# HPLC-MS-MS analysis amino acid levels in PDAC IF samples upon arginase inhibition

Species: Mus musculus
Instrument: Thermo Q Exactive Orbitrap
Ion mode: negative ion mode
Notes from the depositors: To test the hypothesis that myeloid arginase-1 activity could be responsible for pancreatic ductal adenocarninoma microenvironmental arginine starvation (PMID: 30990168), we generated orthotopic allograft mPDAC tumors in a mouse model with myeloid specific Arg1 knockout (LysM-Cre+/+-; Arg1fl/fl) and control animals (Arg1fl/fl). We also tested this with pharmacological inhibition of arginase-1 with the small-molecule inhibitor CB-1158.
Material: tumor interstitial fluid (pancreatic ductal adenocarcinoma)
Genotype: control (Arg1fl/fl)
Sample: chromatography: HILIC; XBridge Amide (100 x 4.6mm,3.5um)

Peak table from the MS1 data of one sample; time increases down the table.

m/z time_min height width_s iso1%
130.0924 12.61 1.7e4 11 -
228.9934 12.64 7.7e4 88 -
236.9159 12.64 3.5e4 24 -
285.2708 12.64 1.6e4 75 -
311.1687 12.66 1.7e4 40 -
74.0330 12.66 1.5e4 137 -
135.0300 12.68 3.3e4 21 -
140.9863 12.68 2.4e4 11 -
103.0400 12.71 5.6e5 26 -
89.1128 12.71 8.6e4 18 -
270.9348 12.71 1.8e4 58 -
89.0453 12.74 4.5e4 6 -
137.0275 12.74 1.5e4 23 -
121.0295 12.76 5.4e5 11 -
142.9986 12.76 5.3e4 6 -
92.0346 12.81 9.8e4 84 -
88.8494 12.81 5.7e4 14 -
89.1999 12.81 5.1e4 15 -
89.0154 12.81 4.8e4 27 -
89.0342 12.81 4.1e4 19 -
173.1296 12.81 1.8e4 22 -
89.0475 12.84 9.1e4 29 -
141.0116 12.84 4.6e4 67 -
141.0624 12.84 2.0e4 67 -
154.9953 12.84 1.7e4 35 -
89.0345 12.89 3.7e4 18 -
130.0823 12.89 1.6e4 21 -
142.9986 12.92 4.9e4 15 -
89.0026 12.97 9.2e4 32 -
89.0147 12.97 4.6e4 25 -
60.0198 12.97 2.8e4 9 -
155.0082 12.99 1.7e4 55 -
89.0474 13.02 9.6e4 12 -
88.9965 13.02 2.5e4 11 -
103.0400 13.04 5.6e5 17 -
141.0245 13.04 2.0e4 41 -
125.9002 13.07 4.1e4 32 -
135.0305 13.07 2.6e4 37 -
60.0195 13.07 2.3e4 12 -
89.0345 13.12 5.4e4 11 -
